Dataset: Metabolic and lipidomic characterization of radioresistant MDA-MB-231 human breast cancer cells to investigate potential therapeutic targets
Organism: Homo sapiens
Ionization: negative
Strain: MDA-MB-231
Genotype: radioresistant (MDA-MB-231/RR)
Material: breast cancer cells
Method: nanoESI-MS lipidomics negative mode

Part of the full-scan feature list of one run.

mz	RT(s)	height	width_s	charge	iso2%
759.5	105	5.5e3	3	-	-
558.2	105	4.7e3	9	-	-
642.1	105	3.7e3	10	-	-
833.5	105	3.6e3	4	-	-
1068.7	105	5.0e3	4	-	-
618.2	105	4.3e3	5	-	-
764.5	105	3.4e3	4	-	-
748.6	105	5.5e3	3	-	-
834.3	105	4.3e3	11	-	-
1030.3	105	3.7e3	19	-	-
533.9	105	3.3e3	2	-	-
570.3	105	3.2e3	4	-	-
568.2	106	6.3e3	9	-	-
1066.9	106	4.5e3	20	-	-
624.0	106	3.4e3	4	-	-
638.9	106	3.2e3	2	-	-
585.8	106	7.4e3	2	-	-
549.2	106	3.6e3	15	-	-
746.6	106	3.2e3	4	-	-
565.8	106	7.2e3	2	-	-
589.3	106	3.9e3	1	-	-
773.5	106	3.7e3	11	-	-
592.8	106	3.1e3	2	-	-
567.4	106	4.8e3	4	-	-
576.3	106	4.0e3	2	-	-
723.6	106	3.7e3	3	-	-
1044.6	106	3.5e3	6	-	-
601.1	106	3.5e3	7	-	-
746.6	106	3.3e3	4	-	-
404.2	106	3.1e3	2	-	-
596.5	106	5.7e3	1	-	-
538.2	106	4.7e3	7	-	-
581.1	106	4.1e3	12	-	-
1043.2	106	3.1e3	2	1	-
808.8	106	7.5e3	11	-	-
509.1	106	4.3e3	10	-	-
862.7	106	3.6e3	6	-	-
591.6	106	3.6e3	2	-	-
888.6	106	3.5e3	5	-	-
1036.4	106	3.1e3	3	-	-
561.2	106	6.9e3	2	-	-
626.2	106	4.4e3	3	-	-
749.5	106	3.9e3	6	-	-
806.1	106	3.5e3	7	-	-
834.2	106	3.3e3	2	-	-
599.3	106	3.2e3	2	-	-
1013.1	106	3.1e3	1	1	-
612.9	106	5.9e3	13	-	-
886.8	106	4.6e3	2	-	-
693.5	106	3.3e3	8	-	-
790.4	107	6.7e3	7	-	-
640.2	107	3.8e3	3	-	-
693.5	107	3.7e3	7	-	-
1066.8	107	3.2e3	3	-	-
721.5	107	4.9e3	1	-	-
630.8	107	4.6e3	7	-	-
757.9	107	4.6e3	2	-	-
580.5	107	3.8e3	2	-	-
567.7	107	3.6e3	1	-	-
1032.3	107	3.1e3	2	-	-
788.9	107	7.3e3	1	-	-
805.6	107	4.9e3	10	-	-
551.2	107	4.4e3	8	-	-
552.0	107	4.1e3	6	-	-
634.2	107	3.5e3	4	-	-
628.2	107	3.1e3	8	-	-
558.8	107	6.0e3	4	-	-
1068.4	107	5.7e3	2	-	-
719.5	107	5.6e3	4	-	-
581.0	107	4.7e3	12	-	-
783.9	107	4.6e3	5	-	-
550.0	107	4.4e3	6	-	-
657.2	107	3.8e3	3	-	-
1038.6	107	3.5e3	4	-	-
629.9	107	3.4e3	2	-	-
555.1	107	3.4e3	3	-	-
751.6	107	3.1e3	7	-	-
587.5	107	6.5e3	4	-	-
595.1	107	6.2e3	4	-	-
550.1	107	5.2e3	8	-	-
783.7	107	4.0e3	8	-	-
615.1	107	3.6e3	1	-	-
1060.7	107	3.1e3	2	-	-
886.5	107	7.2e3	4	-	-
577.7	107	4.5e3	1	-	-
1062.1	107	3.8e3	9	-	-
747.1	107	3.2e3	1	-	-
745.6	107	3.9e3	14	-	-
581.9	107	3.8e3	2	-	-
844.4	107	3.6e3	7	1	-
569.2	107	3.6e3	9	-	-
633.2	107	4.7e3	7	-	-
1064.6	107	3.9e3	3	-	-
805.2	107	3.7e3	4	-	-
837.5	107	3.3e3	5	-	-
592.1	108	7.2e3	4	1	-
612.2	108	7.0e3	2	-	-
617.0	108	4.6e3	10	-	-
548.0	108	3.2e3	5	-	-
748.6	108	6.7e3	3	-	-
613.9	108	5.9e3	6	-	-
751.5	108	4.1e3	1	1	-
626.2	108	3.9e3	4	-	-
832.0	108	3.9e3	27	-	-
1014.7	108	3.3e3	8	-	-
656.1	108	3.1e3	13	-	-
720.5	108	3.1e3	8	-	-
536.2	108	7.5e3	10	-	-
535.8	108	7.1e3	13	-	-
775.6	108	4.1e3	5	-	-
590.3	108	5.5e3	4	-	-
607.2	108	5.5e3	2	-	-
556.9	108	5.0e3	9	-	-
617.0	108	4.6e3	12	1	-
809.8	108	3.7e3	1	-	-
693.7	108	3.7e3	2	-	-
618.3	108	3.6e3	1	1	-
592.1	108	6.8e3	6	-	-
606.3	108	5.5e3	8	-	-
575.7	108	5.3e3	2	-	-
831.5	108	4.0e3	8	-	-
589.8	108	4.0e3	2	-	-
836.3	108	4.0e3	4	-	-
577.4	108	3.1e3	1	-	-
810.4	108	4.6e3	6	-	-
577.0	108	4.4e3	13	-	-
766.5	108	4.2e3	13	-	-
722.5	108	4.0e3	4	-	-
560.2	108	3.7e3	3	-	-
1042.9	108	3.1e3	1	-	-
582.2	108	7.0e3	6	-	-
1012.4	108	4.1e3	3	1	-
744.6	108	3.3e3	5	-	-
790.4	108	5.9e3	4	-	-
750.6	108	5.9e3	8	1	-
718.7	108	5.8e3	2	-	-
863.6	108	5.0e3	6	-	-
745.7	108	4.3e3	1	-	-
1040.3	108	3.6e3	4	-	-
776.5	108	3.5e3	7	1	-
556.1	108	3.4e3	6	-	-
624.0	108	3.1e3	9	-	-
539.1	109	6.1e3	6	-	-
590.1	109	5.8e3	8	-	-
595.7	109	4.5e3	1	-	-
597.6	109	4.4e3	19	-	-
836.5	109	4.2e3	7	1	-
549.8	109	3.7e3	2	-	-
1014.5	109	3.5e3	8	-	-
640.5	109	3.1e3	4	-	-
643.1	109	3.1e3	7	-	-
790.7	109	4.2e3	3	-	-
618.0	109	3.8e3	7	-	-
626.2	109	4.7e3	5	-	-
597.8	109	4.6e3	6	-	-
634.1	109	4.1e3	11	-	-
604.9	109	3.2e3	7	-	-
538.5	109	4.8e3	4	-	-
631.3	109	4.1e3	2	-	-
749.6	109	3.9e3	9	-	-
540.2	109	3.9e3	6	-	-
511.1	109	3.7e3	7	-	-
607.2	109	5.8e3	2	-	-
833.6	109	4.1e3	13	-	-
1064.3	109	3.9e3	7	-	-
641.1	109	3.4e3	7	-	-
820.5	109	3.2e3	4	-	-
887.7	109	6.0e3	6	1	-
595.7	109	5.6e3	3	-	-
588.1	109	5.5e3	7	-	-
833.6	109	4.6e3	4	-	-
1040.7	109	4.5e3	5	-	-
632.7	109	3.8e3	5	-	-
598.5	109	3.1e3	1	-	-
785.1	109	5.2e3	1	-	-
834.3	109	4.1e3	1	-	-
1067.7	109	3.7e3	3	-	-
1069.7	109	3.4e3	3	1	-
791.5	109	3.4e3	8	-	-
643.0	109	3.2e3	6	-	-
812.4	109	3.1e3	7	-	-
588.0	109	6.5e3	8	-	-
635.0	109	4.2e3	8	-	-
721.6	109	4.0e3	4	-	-
832.8	109	3.8e3	11	-	-
634.0	109	3.3e3	3	-	-
808.5	110	7.3e3	3	-	-
615.4	110	6.7e3	3	-	-
597.3	110	5.6e3	6	-	-
617.1	110	5.1e3	13	-	-
805.0	110	3.3e3	3	-	-
641.2	110	3.2e3	1	-	-
749.6	110	3.1e3	1	-	-
595.1	110	7.0e3	7	-	-
592.3	110	5.4e3	2	-	-
577.7	110	6.4e3	5	-	-
600.0	110	4.9e3	8	-	-
577.2	110	4.6e3	6	-	-
630.2	110	4.3e3	6	-	-
746.5	110	3.3e3	5	-	-
